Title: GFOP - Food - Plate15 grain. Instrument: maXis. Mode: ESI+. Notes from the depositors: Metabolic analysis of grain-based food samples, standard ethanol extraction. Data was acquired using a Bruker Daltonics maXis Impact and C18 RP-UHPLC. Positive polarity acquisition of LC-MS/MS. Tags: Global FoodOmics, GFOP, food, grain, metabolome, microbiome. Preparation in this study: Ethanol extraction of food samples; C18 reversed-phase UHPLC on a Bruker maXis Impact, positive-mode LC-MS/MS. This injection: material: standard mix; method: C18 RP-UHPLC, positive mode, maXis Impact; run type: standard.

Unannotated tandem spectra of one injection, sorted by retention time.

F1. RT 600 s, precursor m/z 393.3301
264.2694 [18.3];
250.2510 [6.9];
237.2310 [5.5];
236.2385 [41.6];
185.0774 [5.9];
184.0732 [100.0];
125.0000 [13.6]

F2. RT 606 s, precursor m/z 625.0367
623.0316 [17.9];
622.0290 [100.0];
558.0165 [3.6];
540.0060 [10.1];
477.9892 [3.9]

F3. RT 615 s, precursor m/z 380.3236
340.3581 [5.5];
237.2402 [14.2];
236.2371 [66.1];
185.0764 [4.2];
184.0729 [100.0];
124.9998 [10.4];
86.0971 [5.7]

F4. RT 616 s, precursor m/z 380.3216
340.3570 [4.8];
237.2421 [10.3];
236.2374 [74.5];
185.0763 [5.5];
184.0734 [100.0];
125.0001 [14.6];
86.0945 [3.5]

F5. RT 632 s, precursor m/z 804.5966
789.4484 [7.6];
505.3085 [5.6];
308.2702 [7.3];
307.2639 [100.0];
264.2406 [6.4];
263.2351 [16.4];
245.2271 [9.4];
210.1202 [5.2];
184.0735 [15.8];
166.0921 [10.2];
144.0752 [6.4];
133.0873 [13.1];
109.1006 [6.4];
95.0866 [6.1]

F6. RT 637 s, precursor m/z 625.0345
623.0316 [18.0];
622.0288 [100.0];
558.0160 [3.4];
540.0059 [10.2];
477.9894 [3.9]

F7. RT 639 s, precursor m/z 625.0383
623.0317 [18.3];
622.0288 [100.0];
558.0159 [3.7];
540.0057 [10.2];
477.9891 [3.8]

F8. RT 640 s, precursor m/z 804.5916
789.4412 [8.4];
765.5035 [8.1];
309.2790 [7.5];
308.2660 [19.4];
307.2625 [100.0];
263.2345 [21.5];
254.1449 [7.9];
245.2242 [14.6];
175.1508 [6.7];
149.1352 [6.3];
147.1182 [6.1];
144.0770 [8.5];
137.1313 [6.8];
133.0863 [17.0]

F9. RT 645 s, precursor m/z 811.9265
788.0157 [23.7];
787.5200 [9.7];
647.9014 [13.2];
647.4009 [28.5];
516.7858 [29.1];
516.2804 [29.1];
308.2678 [26.5];
307.2621 [100.0];
263.2365 [29.5];
245.2274 [10.0];
184.0737 [11.7];
177.1109 [11.0];
144.0769 [10.6];
133.0856 [20.9]

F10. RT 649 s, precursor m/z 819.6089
516.2804 [11.2];
309.2776 [7.0];
308.2658 [24.6];
307.2632 [100.0];
263.2377 [24.1];
246.2316 [9.0];
245.2254 [15.9];
239.1480 [6.2];
177.1124 [6.0];
166.0900 [8.0];
147.1169 [8.0];
133.0869 [13.0];
123.1153 [6.4];
109.0999 [6.4]

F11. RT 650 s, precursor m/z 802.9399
789.4376 [6.6];
561.4958 [5.6];
309.2706 [7.1];
308.2653 [22.8];
307.2621 [100.0];
263.2357 [17.0];
246.2328 [6.1];
245.2260 [10.8];
221.1374 [6.8];
188.1003 [6.6];
177.1098 [11.3];
144.0762 [6.4];
133.0871 [15.8];
89.0617 [6.9]

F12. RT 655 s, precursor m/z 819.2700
516.7823 [6.4];
516.2812 [9.5];
309.2785 [6.3];
308.2679 [20.2];
307.2633 [100.0];
263.2355 [21.3];
245.2248 [13.2];
177.1120 [14.8];
166.0884 [6.8];
161.1313 [6.6];
133.0873 [14.6];
111.1153 [6.3];
109.1025 [10.8];
89.0607 [8.6]

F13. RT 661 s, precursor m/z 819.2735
789.4410 [4.5];
647.3998 [5.2];
516.7822 [5.9];
516.2819 [6.8];
309.2763 [6.9];
308.2653 [18.4];
307.2635 [100.0];
263.2372 [21.8];
245.2255 [8.6];
195.1195 [6.8];
177.1105 [9.6];
161.1290 [4.6];
133.0854 [14.1];
95.0848 [7.0]

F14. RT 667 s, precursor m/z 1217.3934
1217.3851 [87.5];
966.5529 [7.6];
965.5441 [11.4];
877.5036 [5.5];
745.4229 [5.5];
636.9127 [8.7];
636.4083 [14.1];
308.2648 [22.2];
307.2642 [100.0];
281.2465 [14.4];
264.2399 [10.4];
263.2359 [32.8];
245.2262 [13.1];
133.0884 [10.9]

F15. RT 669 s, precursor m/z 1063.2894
1063.2930 [79.2];
919.6027 [6.4];
658.3715 [6.4];
657.3597 [7.1];
613.3560 [7.1];
460.7994 [5.9];
308.2656 [17.9];
307.2622 [100.0];
263.2343 [23.8];
245.2267 [19.3];
179.1795 [6.2];
177.1124 [10.1];
133.0854 [6.8];
89.0601 [9.8]

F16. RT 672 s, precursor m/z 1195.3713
1195.3702 [94.4];
921.5296 [19.4];
614.8949 [10.1];
614.3900 [9.8];
308.2653 [25.7];
307.2631 [100.0];
281.2473 [10.2];
264.2367 [11.5];
263.2370 [26.3];
254.1430 [6.0];
245.2274 [14.5];
177.1127 [6.3];
133.0870 [8.8];
89.0585 [7.0]

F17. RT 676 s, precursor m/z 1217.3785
1217.3844 [100.0];
965.5518 [16.1];
636.9073 [14.4];
636.4062 [11.4];
308.2639 [14.6];
307.2621 [84.1];
282.2530 [5.0];
281.2494 [7.4];
264.2411 [6.5];
263.2369 [26.9];
245.2211 [8.7];
210.1145 [7.0];
133.1000 [5.2];
133.0856 [5.7]

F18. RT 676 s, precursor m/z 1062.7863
1062.7899 [63.8];
1059.7343 [6.7];
1059.3966 [12.1];
1059.0623 [8.0];
919.6011 [9.3];
657.3755 [6.3];
613.3363 [9.2];
308.2675 [18.7];
307.2638 [100.0];
264.2393 [9.1];
263.2348 [32.4];
245.2274 [22.9];
195.1196 [6.2];
133.0875 [7.9]

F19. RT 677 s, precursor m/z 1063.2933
1063.2925 [100.0];
1059.4082 [6.0];
920.6021 [8.9];
919.6126 [11.7];
657.3696 [10.4];
613.3442 [12.1];
460.8109 [6.6];
309.2758 [8.9];
308.2667 [25.4];
307.2639 [89.6];
263.2358 [34.5];
245.2253 [16.0];
161.1311 [6.2];
133.0884 [12.0]

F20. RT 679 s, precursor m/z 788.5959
745.4260 [13.4];
677.9592 [8.3];
537.8394 [9.7];
453.3173 [14.0];
309.2696 [6.8];
308.2665 [19.9];
307.2630 [84.6];
263.2394 [16.3];
245.2260 [11.5];
185.0755 [7.7];
184.0740 [100.0];
177.1111 [7.5];
133.0873 [10.8];
89.0615 [8.4]

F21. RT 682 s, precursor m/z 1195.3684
1195.3737 [100.0];
922.5183 [4.8];
921.5212 [11.6];
614.8934 [9.2];
614.3921 [6.4];
309.2755 [5.5];
308.2692 [14.6];
307.2629 [64.8];
281.2487 [11.8];
264.2377 [5.0];
263.2365 [19.6];
245.2257 [10.1];
188.1033 [5.1];
133.0880 [5.6]

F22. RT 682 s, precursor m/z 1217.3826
1217.3828 [100.0];
966.5556 [6.5];
965.5508 [10.7];
636.9073 [8.7];
636.4118 [8.6];
308.2690 [15.6];
307.2632 [72.3];
281.2497 [11.3];
263.2368 [18.1];
245.2250 [7.6];
188.1069 [4.7];
166.0909 [8.5];
144.0783 [4.5];
133.0851 [5.3]

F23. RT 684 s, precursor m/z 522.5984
522.5984 [100.0];
270.3177 [4.2]

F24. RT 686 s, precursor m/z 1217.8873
1217.8860 [100.0];
966.5508 [10.0];
965.5515 [16.1];
636.9078 [5.0];
636.4039 [9.7];
309.2730 [5.3];
308.2686 [21.4];
307.2632 [72.6];
281.2503 [9.8];
264.2423 [5.4];
263.2376 [29.1];
245.2275 [13.8];
188.1038 [8.4];
166.0912 [5.3]

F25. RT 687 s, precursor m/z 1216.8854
1216.8849 [100.0];
966.5526 [10.8];
965.5516 [15.9];
636.9060 [9.3];
636.4042 [14.3];
308.2691 [24.8];
307.2625 [93.2];
281.2458 [20.3];
264.2406 [9.5];
263.2378 [32.2];
245.2271 [11.6];
232.1262 [8.1];
188.1030 [9.5];
133.0848 [8.2]

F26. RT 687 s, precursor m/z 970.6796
970.6757 [50.8];
967.7243 [5.4];
883.0377 [5.7];
861.0334 [5.6];
860.5217 [9.1];
838.5222 [5.6];
309.2773 [16.3];
308.2669 [27.0];
307.2635 [100.0];
263.2374 [19.4];
245.2249 [12.5];
195.1218 [6.2];
177.1124 [5.3];
133.0854 [10.1]

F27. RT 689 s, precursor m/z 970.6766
970.6749 [49.1];
883.5411 [6.1];
861.5264 [7.1];
860.5374 [7.7];
839.0057 [5.2];
311.2861 [5.1];
309.2799 [15.1];
308.2683 [20.6];
307.2632 [100.0];
263.2354 [16.2];
245.2292 [14.6];
195.1237 [7.1];
147.1148 [5.7];
133.0865 [12.7]

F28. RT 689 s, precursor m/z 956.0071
955.9985 [38.2];
954.2347 [11.1];
953.7214 [9.8];
953.2286 [31.7];
952.7161 [19.1];
838.5063 [9.2];
817.0010 [8.3];
309.2748 [14.1];
308.2697 [27.0];
307.2615 [100.0];
283.2611 [6.5];
263.2362 [20.1];
245.2255 [10.3];
133.0845 [22.4]

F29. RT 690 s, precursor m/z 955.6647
955.6648 [34.9];
953.7265 [23.0];
953.2242 [35.5];
952.7234 [27.1];
839.5042 [5.8];
838.5102 [7.9];
309.2780 [13.7];
308.2649 [30.1];
307.2629 [100.0];
263.2366 [25.2];
245.2294 [18.9];
177.1117 [6.8];
133.0873 [10.1];
109.1037 [6.7]

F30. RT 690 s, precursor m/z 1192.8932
922.5288 [10.4];
921.5262 [24.8];
614.8972 [13.3];
614.3897 [15.0];
363.2468 [6.4];
308.2674 [19.8];
307.2646 [100.0];
281.2514 [11.0];
264.2404 [10.5];
263.2383 [42.3];
245.2261 [12.7];
232.1292 [6.7];
188.1051 [9.0];
133.0849 [7.4]

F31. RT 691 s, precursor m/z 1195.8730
1195.8690 [100.0];
922.5242 [10.4];
921.5255 [17.2];
614.8950 [10.3];
614.3934 [17.8];
308.2664 [15.5];
307.2646 [83.6];
281.2452 [15.2];
264.2415 [9.8];
263.2366 [31.4];
245.2259 [12.4];
207.1755 [6.4];
133.0849 [7.9];
97.1002 [6.4]

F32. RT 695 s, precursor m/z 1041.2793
1041.2786 [100.0];
1039.7412 [28.1];
1039.0498 [6.8];
1038.7258 [10.3];
1038.0439 [7.6];
613.3458 [7.3];
569.3047 [9.7];
309.2726 [9.8];
308.2652 [31.2];
307.2635 [81.1];
263.2375 [26.6];
245.2274 [18.8];
133.0877 [13.1];
95.0881 [6.7]

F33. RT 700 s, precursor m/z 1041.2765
1041.2791 [94.9];
1039.7485 [14.6];
1039.3959 [6.5];
1038.7197 [8.1];
1038.3900 [12.4];
1038.0468 [10.1];
613.3349 [8.4];
310.2806 [7.0];
309.2734 [8.3];
308.2675 [17.1];
307.2645 [100.0];
263.2384 [29.7];
245.2287 [16.6];
133.0862 [6.6]

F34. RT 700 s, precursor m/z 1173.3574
1173.3571 [100.0];
1171.8234 [18.6];
877.4934 [11.2];
309.2787 [10.1];
308.2679 [26.9];
307.2631 [99.9];
281.2498 [10.7];
264.2402 [9.4];
263.2366 [24.1];
245.2278 [12.5];
189.1665 [8.2];
179.1454 [7.4];
177.1145 [8.1];
133.0875 [10.2]

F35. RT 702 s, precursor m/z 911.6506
911.6422 [55.0];
909.6932 [14.6];
909.2018 [33.8];
908.6991 [22.5];
794.9842 [11.0];
794.4697 [8.2];
772.4698 [9.7];
309.2722 [9.8];
308.2660 [26.4];
307.2644 [100.0];
263.2386 [16.3];
245.2258 [19.7];
195.1215 [7.0];
133.0869 [12.5]

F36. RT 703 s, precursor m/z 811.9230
788.5186 [17.2];
788.0194 [38.6];
787.5148 [30.8];
647.8969 [36.0];
647.3984 [32.8];
603.3641 [14.6];
516.7814 [35.1];
516.2830 [75.4];
308.2676 [29.4];
307.2624 [100.0];
263.2373 [36.2];
245.2223 [24.4];
149.1336 [15.0];
133.0864 [20.0]

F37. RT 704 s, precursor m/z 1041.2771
1041.2799 [100.0];
1039.7523 [9.1];
1039.0646 [5.9];
1038.7263 [6.7];
1038.3820 [6.4];
613.3456 [12.2];
569.3082 [8.9];
309.2763 [8.2];
308.2647 [29.5];
307.2622 [95.8];
263.2348 [34.4];
245.2284 [20.4];
177.1118 [8.4];
133.0868 [11.4]

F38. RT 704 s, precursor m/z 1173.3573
1173.3601 [100.0];
1171.8196 [10.0];
878.5048 [5.3];
877.4993 [7.0];
592.3776 [7.9];
308.2704 [23.3];
307.2624 [85.7];
263.2363 [32.4];
245.2236 [13.6];
195.1287 [4.9];
179.1427 [6.3];
177.1114 [6.5];
161.1339 [5.1];
133.0843 [6.3]

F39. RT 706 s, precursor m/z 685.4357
685.4344 [100.0]

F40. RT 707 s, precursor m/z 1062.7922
1062.7893 [100.0];
1060.4087 [6.6];
1060.0688 [8.0];
1059.7521 [9.4];
1059.4022 [12.5];
1059.0574 [10.5];
1058.7350 [7.3];
919.5936 [9.5];
657.3629 [16.3];
613.3387 [13.2];
308.2658 [15.4];
307.2631 [83.9];
263.2368 [48.3];
245.2258 [16.5]

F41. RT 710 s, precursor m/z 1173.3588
1173.3582 [100.0];
1171.8123 [10.4];
878.4779 [3.9];
877.5027 [9.6];
592.8776 [6.3];
308.2675 [16.7];
307.2609 [72.0];
281.2486 [6.3];
264.2401 [5.6];
263.2379 [13.4];
245.2274 [13.4];
239.1451 [4.1];
188.1015 [4.0];
133.0879 [7.0]

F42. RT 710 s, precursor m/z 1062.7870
1062.7876 [100.0];
1060.0690 [7.1];
1059.7537 [12.4];
1059.3912 [9.2];
1059.0736 [11.9];
1058.7361 [8.9];
657.3699 [12.6];
613.3445 [13.2];
308.2679 [17.4];
307.2633 [86.2];
263.2340 [27.7];
246.2267 [10.9];
245.2263 [16.4];
133.0857 [8.8]

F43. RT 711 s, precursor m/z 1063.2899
1063.2913 [100.0];
1059.7391 [13.4];
920.6050 [6.8];
919.5948 [7.0];
657.3725 [9.9];
613.3475 [8.7];
309.2804 [4.3];
308.2658 [11.9];
307.2633 [57.6];
264.2386 [6.7];
263.2369 [27.5];
245.2257 [13.6];
179.1780 [5.5];
133.0865 [5.1]

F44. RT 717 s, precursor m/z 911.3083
911.3013 [51.9];
909.6941 [24.0];
909.1887 [19.2];
908.6983 [24.4];
907.6711 [10.2];
907.3767 [15.5];
907.1327 [11.8];
794.9847 [14.8];
794.4736 [9.8];
772.4694 [11.1];
308.2674 [25.4];
307.2635 [100.0];
263.2353 [13.6];
245.2260 [10.9]

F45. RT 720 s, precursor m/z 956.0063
955.9996 [85.2];
954.2297 [15.6];
953.7236 [35.6];
953.2329 [58.7];
952.7241 [33.7];
839.5289 [8.1];
838.9948 [8.9];
838.5143 [11.1];
772.4770 [7.8];
309.2805 [13.7];
308.2635 [18.6];
307.2619 [100.0];
263.2331 [18.7];
133.0867 [13.3]

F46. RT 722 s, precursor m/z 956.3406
956.3430 [52.8];
954.7341 [6.6];
954.2354 [11.4];
953.7354 [25.8];
953.2288 [21.3];
952.7202 [22.6];
839.0093 [8.5];
838.5072 [9.5];
309.2783 [15.6];
308.2689 [18.6];
307.2642 [100.0];
263.2408 [10.3];
245.2272 [6.4];
239.1484 [7.1]

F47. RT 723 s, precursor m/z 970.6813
970.6785 [96.3];
882.5405 [6.8];
862.0311 [6.2];
861.5283 [9.4];
861.0197 [14.9];
860.5155 [13.4];
794.4935 [8.6];
309.2784 [18.4];
308.2669 [25.0];
307.2630 [100.0];
264.2383 [6.2];
263.2380 [22.6];
245.2248 [8.6];
133.0885 [9.1]

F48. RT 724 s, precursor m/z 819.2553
819.2509 [100.0];
787.5156 [17.5];
647.9026 [9.3];
647.4007 [17.7];
603.8706 [13.1];
603.3730 [13.1];
516.7864 [9.3];
516.2825 [24.1];
409.2901 [19.6];
308.2668 [15.1];
307.2639 [75.2];
263.2370 [18.2];
245.2290 [11.4];
95.0862 [10.3]

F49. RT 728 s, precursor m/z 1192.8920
922.5124 [8.6];
921.5230 [28.5];
615.4061 [7.5];
614.8972 [13.1];
614.3948 [19.2];
561.4920 [6.5];
309.2802 [6.4];
308.2675 [20.2];
307.2644 [100.0];
281.2458 [20.2];
263.2373 [42.7];
245.2258 [11.4];
188.1006 [11.9];
133.0861 [9.6]

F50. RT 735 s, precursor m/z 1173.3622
1173.3596 [100.0];
1171.8224 [7.7];
878.4937 [4.8];
877.5065 [10.4];
592.8823 [4.3];
592.3818 [7.4];
309.2717 [3.2];
308.2678 [9.2];
307.2620 [42.9];
281.2484 [3.7];
264.2419 [3.2];
263.2360 [15.1];
245.2266 [11.3];
133.0852 [5.9]

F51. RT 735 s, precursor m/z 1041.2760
1041.2771 [100.0];
1039.7466 [13.5];
1039.3895 [8.9];
1038.3920 [6.5];
875.5702 [7.3];
613.3411 [14.8];
569.3120 [15.2];
309.2760 [6.2];
308.2672 [20.4];
307.2621 [61.1];
263.2360 [13.1];
245.2265 [11.7];
133.0858 [9.6];
123.1174 [6.8]

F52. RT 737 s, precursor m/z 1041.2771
1041.2812 [100.0];
1039.7245 [7.8];
1039.0481 [10.7];
1038.7072 [8.1];
875.5735 [5.9];
613.3388 [10.8];
569.3167 [7.8];
308.2692 [15.5];
307.2625 [89.9];
263.2391 [31.4];
245.2267 [12.4];
177.1130 [5.9];
95.0859 [7.9];
89.0623 [5.8]

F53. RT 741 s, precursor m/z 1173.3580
1173.3588 [100.0];
1171.8182 [5.3];
1024.2356 [3.6];
877.5046 [10.3];
592.8870 [4.4];
592.3707 [5.6];
308.2663 [10.4];
307.2635 [41.2];
281.2494 [6.9];
264.2458 [4.3];
263.2380 [7.3];
245.2280 [4.2];
188.1026 [5.2];
133.0854 [4.8]

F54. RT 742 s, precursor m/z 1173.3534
1173.3583 [100.0];
878.4925 [2.6];
877.4976 [9.7];
592.8819 [5.2];
592.3799 [9.1];
308.2703 [7.6];
307.2639 [40.4];
283.1714 [2.8];
281.2487 [3.7];
263.2352 [12.5];
246.2297 [3.3];
245.2268 [9.8];
149.1349 [2.6];
133.0899 [3.0]

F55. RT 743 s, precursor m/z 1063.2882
1063.2935 [100.0];
1061.7610 [7.3];
1059.7216 [8.0];
1059.4102 [6.9];
1059.0573 [7.1];
657.3666 [8.6];
614.3406 [7.0];
613.3406 [5.6];
309.2684 [8.8];
308.2633 [22.2];
307.2642 [71.4];
281.2509 [7.9];
263.2371 [17.9];
245.2237 [9.8]

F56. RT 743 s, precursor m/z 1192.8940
922.5253 [13.0];
921.5269 [29.2];
625.3881 [8.0];
614.8932 [7.3];
614.3907 [18.2];
601.4778 [7.0];
561.4885 [8.4];
308.2679 [16.6];
307.2635 [100.0];
281.2453 [20.3];
263.2360 [37.0];
245.2276 [22.9];
137.1324 [6.7];
133.0898 [7.3]

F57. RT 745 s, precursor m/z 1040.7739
1040.7795 [100.0];
1039.0493 [9.3];
1038.7117 [12.5];
1038.3818 [15.1];
1038.0515 [10.0];
614.3437 [7.6];
613.3306 [10.7];
309.2832 [7.9];
308.2650 [14.5];
307.2623 [79.1];
263.2362 [23.8];
245.2240 [12.0];
133.0868 [11.4];
109.1013 [8.1]

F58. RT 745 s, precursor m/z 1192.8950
922.5335 [6.7];
921.5256 [20.8];
614.8939 [15.0];
614.3951 [24.0];
308.2680 [17.9];
307.2635 [100.0];
281.2447 [19.3];
264.2413 [11.3];
263.2370 [25.5];
254.1403 [6.8];
245.2254 [19.7];
188.1022 [9.1];
179.1443 [6.9];
133.0857 [7.1]

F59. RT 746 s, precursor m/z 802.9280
800.5517 [20.2];
766.5092 [19.1];
766.0062 [20.1];
765.4995 [49.3];
625.8882 [26.3];
625.3852 [38.3];
601.4774 [17.3];
494.2697 [33.2];
450.2402 [17.4];
409.2912 [17.0];
308.2628 [21.6];
307.2621 [100.0];
263.2372 [35.3];
245.2248 [23.3]

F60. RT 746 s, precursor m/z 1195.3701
1195.3727 [100.0];
922.5283 [4.2];
921.5277 [9.0];
615.3972 [1.7];
614.8893 [4.1];
614.3956 [4.1];
561.4896 [1.8];
308.2657 [6.5];
307.2630 [28.9];
281.2474 [5.5];
263.2369 [14.0];
245.2263 [4.1];
193.1615 [2.1];
165.1285 [1.9]

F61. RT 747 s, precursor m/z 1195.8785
1195.8704 [100.0];
1045.7410 [2.7];
922.5284 [4.5];
921.5266 [7.4];
614.8927 [5.6];
614.3913 [7.8];
601.4837 [2.4];
308.2681 [9.0];
307.2629 [36.2];
281.2459 [4.0];
264.2384 [2.6];
263.2371 [12.5];
245.2267 [8.5];
133.0857 [2.7]

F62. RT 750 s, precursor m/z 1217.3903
1217.3873 [100.0];
1215.8552 [4.8];
966.5811 [2.8];
965.5549 [5.7];
877.4982 [2.8];
636.4125 [4.9];
308.2678 [9.6];
307.2650 [36.4];
263.2379 [9.3];
166.0931 [3.7];
165.1267 [2.7];
144.0775 [3.8];
135.1157 [2.5];
111.1181 [2.5]

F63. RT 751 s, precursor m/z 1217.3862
1217.3868 [100.0];
1215.8719 [4.2];
966.5565 [3.4];
965.5442 [6.5];
877.5005 [3.2];
636.4094 [5.1];
308.2668 [4.5];
307.2632 [35.7];
281.2501 [4.1];
263.2385 [8.9];
245.2264 [4.8];
166.0926 [3.5];
147.1193 [3.3];
125.1331 [3.7]

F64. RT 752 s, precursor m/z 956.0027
956.0035 [91.3];
954.2310 [23.0];
953.7192 [25.9];
953.2242 [58.3];
952.7262 [35.6];
840.0099 [9.7];
838.9928 [7.8];
309.2736 [11.0];
308.2658 [12.9];
307.2633 [100.0];
263.2359 [14.5];
245.2241 [13.6];
133.0849 [10.5];
89.0619 [8.9]

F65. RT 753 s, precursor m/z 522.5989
522.5957 [100.0];
520.5848 [5.3]

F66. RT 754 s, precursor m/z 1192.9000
922.5280 [14.6];
921.5228 [31.7];
745.4223 [6.8];
615.3947 [6.9];
614.8977 [10.0];
614.3950 [24.5];
561.4872 [7.1];
308.2679 [21.0];
307.2621 [100.0];
281.2489 [21.0];
263.2365 [29.6];
245.2243 [12.4];
166.0936 [9.2];
133.0831 [8.5]

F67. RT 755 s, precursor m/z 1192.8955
965.5558 [8.7];
922.5269 [12.8];
921.5275 [32.3];
615.4005 [9.2];
614.8931 [16.8];
614.3936 [16.3];
308.2666 [15.7];
307.2638 [100.0];
281.2476 [24.0];
263.2377 [49.4];
245.2254 [13.9];
207.1758 [9.6];
188.1050 [7.7];
97.1014 [7.6]

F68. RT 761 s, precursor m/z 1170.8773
921.5314 [7.1];
878.4977 [17.2];
877.4959 [30.0];
592.8814 [12.8];
592.3783 [14.9];
561.4877 [7.3];
308.2669 [22.6];
307.2629 [100.0];
281.2443 [18.3];
263.2376 [45.7];
245.2255 [12.8];
210.1175 [8.0];
177.1117 [7.2];
133.0872 [12.7]

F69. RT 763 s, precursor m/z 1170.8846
1024.2257 [7.7];
878.4973 [8.5];
877.5034 [24.7];
592.8860 [11.3];
592.3806 [13.0];
309.2740 [8.3];
308.2682 [13.8];
307.2636 [100.0];
281.2463 [12.9];
263.2380 [32.7];
245.2267 [15.4];
175.1444 [7.4];
133.0879 [11.4];
97.0998 [7.6]

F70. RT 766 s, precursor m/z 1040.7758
1040.7728 [100.0];
1039.0402 [9.1];
1038.7096 [8.6];
1038.3859 [7.8];
1038.0590 [11.1];
1037.7095 [11.9];
613.3392 [16.8];
438.2873 [7.4];
308.2656 [21.8];
307.2640 [97.9];
263.2329 [8.7];
245.2256 [11.8];
151.0903 [7.1];
133.0866 [12.8]

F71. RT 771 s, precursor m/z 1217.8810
1217.8833 [100.0];
1216.3799 [4.4];
1216.1904 [9.2];
1215.8474 [4.7];
965.5537 [6.0];
636.9232 [7.3];
636.4125 [8.5];
308.2664 [7.9];
307.2657 [37.2];
281.2510 [7.1];
263.2376 [20.8];
210.1176 [5.8];
166.0907 [4.5];
133.0857 [7.4]

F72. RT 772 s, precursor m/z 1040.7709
1040.7773 [100.0];
1038.7158 [9.5];
1038.3921 [12.2];
1038.0762 [7.1];
613.3463 [15.9];
569.3112 [8.3];
438.2870 [6.1];
309.2794 [7.8];
308.2654 [15.9];
307.2629 [92.4];
263.2400 [18.3];
245.2266 [11.4]

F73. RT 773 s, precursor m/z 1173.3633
1173.3589 [100.0];
1171.8234 [2.3];
1024.2296 [2.9];
878.5015 [3.1];
877.4977 [8.5];
592.8829 [3.2];
592.3801 [5.9];
308.2661 [3.3];
307.2622 [28.6];
281.2442 [3.7];
263.2356 [11.2];
245.2245 [5.9];
166.0900 [2.3];
133.0880 [2.6]

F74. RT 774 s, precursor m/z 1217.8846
1217.8818 [100.0];
1216.1794 [5.7];
1215.8606 [4.4];
966.5652 [5.4];
636.9235 [4.5];
636.4034 [7.5];
308.2653 [11.9];
307.2633 [35.4];
281.2460 [6.2];
264.2388 [4.1];
263.2369 [14.0];
245.2257 [4.2];
133.0859 [4.2];
97.1028 [4.0]

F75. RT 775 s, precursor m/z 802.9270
766.0062 [42.6];
765.5082 [49.1];
625.8972 [27.1];
625.3807 [47.1];
601.4722 [37.7];
494.7563 [24.4];
494.2741 [96.4];
450.2462 [33.0];
409.2962 [41.5];
308.2614 [33.0];
307.2615 [100.0];
263.2386 [61.4];
175.1446 [27.8];
166.0917 [24.9]

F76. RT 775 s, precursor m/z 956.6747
956.6714 [49.5];
955.0020 [8.7];
954.2310 [11.1];
953.7181 [24.2];
953.2242 [38.6];
952.7218 [13.3];
861.0289 [9.0];
860.5127 [9.4];
839.5029 [8.6];
309.2781 [12.5];
308.2692 [25.3];
307.2634 [100.0];
263.2344 [9.3];
245.2300 [9.5]

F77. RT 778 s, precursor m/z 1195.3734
1195.3721 [100.0];
922.5344 [3.3];
921.5301 [6.7];
615.4023 [2.4];
614.8976 [6.1];
614.3877 [4.1];
308.2675 [5.8];
307.2640 [26.9];
281.2474 [4.1];
263.2362 [11.5];
245.2272 [5.4];
175.1503 [2.4];
166.0901 [2.1];
133.0849 [2.7]

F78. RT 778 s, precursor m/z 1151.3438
1151.3455 [100.0];
1140.7529 [7.0];
1140.7040 [6.9];
1139.7303 [6.9];
833.4644 [7.4];
570.3730 [5.8];
308.2704 [15.9];
307.2628 [80.8];
281.2474 [7.2];
264.2372 [11.1];
263.2372 [21.1];
245.2254 [12.0];
188.1029 [6.5];
144.0721 [5.5]

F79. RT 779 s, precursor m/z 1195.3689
1195.3712 [100.0];
922.5270 [2.6];
921.5243 [9.6];
614.8989 [4.7];
614.3926 [4.6];
308.2685 [6.0];
307.2632 [27.8];
281.2491 [3.2];
264.2386 [2.6];
263.2379 [10.1];
245.2277 [6.3];
188.1031 [2.1];
166.0905 [3.5];
133.0874 [2.8]

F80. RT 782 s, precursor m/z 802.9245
766.0106 [28.4];
765.5118 [48.8];
625.8859 [31.4];
625.3842 [47.1];
601.4761 [20.5];
581.3520 [15.7];
494.7695 [17.5];
494.2680 [52.4];
409.2927 [40.8];
308.2651 [23.7];
307.2611 [100.0];
263.2367 [47.6];
245.2276 [17.6];
95.0861 [15.6]

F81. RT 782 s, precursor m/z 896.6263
896.6270 [62.0];
894.1811 [6.3];
773.4826 [6.9];
750.9516 [10.7];
308.2666 [28.6];
307.2625 [100.0];
283.1755 [6.5];
263.2379 [18.7];
245.2294 [12.6];
239.1505 [13.1];
203.1819 [6.6];
163.1492 [6.4];
149.1319 [6.7];
133.0857 [9.8]

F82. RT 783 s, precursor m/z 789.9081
789.9041 [100.0];
745.4177 [10.7];
743.9915 [24.3];
743.4916 [17.1];
603.8741 [15.9];
603.3735 [23.5];
537.3363 [12.5];
472.7599 [13.4];
472.2541 [19.9];
453.3191 [13.1];
307.2633 [48.7];
263.2362 [13.4];
184.0724 [74.7];
163.1468 [8.6]

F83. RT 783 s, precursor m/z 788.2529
743.9908 [13.0];
743.4891 [15.3];
733.5554 [10.2];
603.8772 [15.5];
603.3763 [24.0];
601.4935 [11.2];
472.7584 [19.8];
472.2585 [31.3];
453.3170 [17.6];
308.2668 [18.6];
307.2639 [69.7];
263.2377 [26.2];
245.2249 [13.6];
184.0742 [100.0]

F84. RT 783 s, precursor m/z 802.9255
766.0072 [27.1];
765.5057 [31.8];
626.3939 [23.3];
625.8936 [33.1];
625.3835 [41.8];
494.7714 [25.0];
494.2720 [68.3];
450.2443 [18.5];
409.2949 [25.8];
308.2647 [20.0];
307.2653 [100.0];
263.2351 [32.3];
245.2265 [22.7];
144.0794 [23.0]

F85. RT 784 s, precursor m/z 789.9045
789.9039 [86.6];
744.5013 [13.3];
743.9868 [14.0];
743.4938 [20.6];
603.8729 [13.7];
603.3739 [22.6];
601.4789 [11.9];
472.7633 [12.7];
472.2578 [31.5];
453.3140 [13.2];
308.2688 [13.8];
307.2633 [49.8];
263.2362 [17.7];
184.0735 [100.0]

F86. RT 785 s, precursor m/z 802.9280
766.0059 [31.8];
765.5053 [34.7];
625.8821 [30.7];
625.3802 [32.4];
601.4783 [26.6];
581.3593 [22.6];
494.7685 [32.0];
494.2689 [52.2];
409.2935 [20.0];
321.2409 [17.0];
308.2672 [26.8];
307.2624 [100.0];
263.2381 [45.0];
245.2216 [16.5]

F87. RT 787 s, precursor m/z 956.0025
956.0038 [65.6];
953.7294 [10.1];
953.2341 [14.0];
952.7385 [10.2];
861.0237 [9.6];
838.9963 [9.0];
838.5120 [9.8];
816.9951 [8.7];
309.2737 [13.4];
308.2652 [12.9];
307.2630 [100.0];
263.2379 [21.0];
245.2267 [17.8];
133.0856 [11.7]

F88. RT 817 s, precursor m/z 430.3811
430.3801 [12.7];
177.0890 [3.3];
166.0954 [10.6];
165.0916 [100.0];
164.0816 [8.1]

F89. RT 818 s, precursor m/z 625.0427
623.0317 [17.7];
622.0290 [100.0];
558.0178 [3.4];
540.0064 [10.1];
477.9888 [3.7]
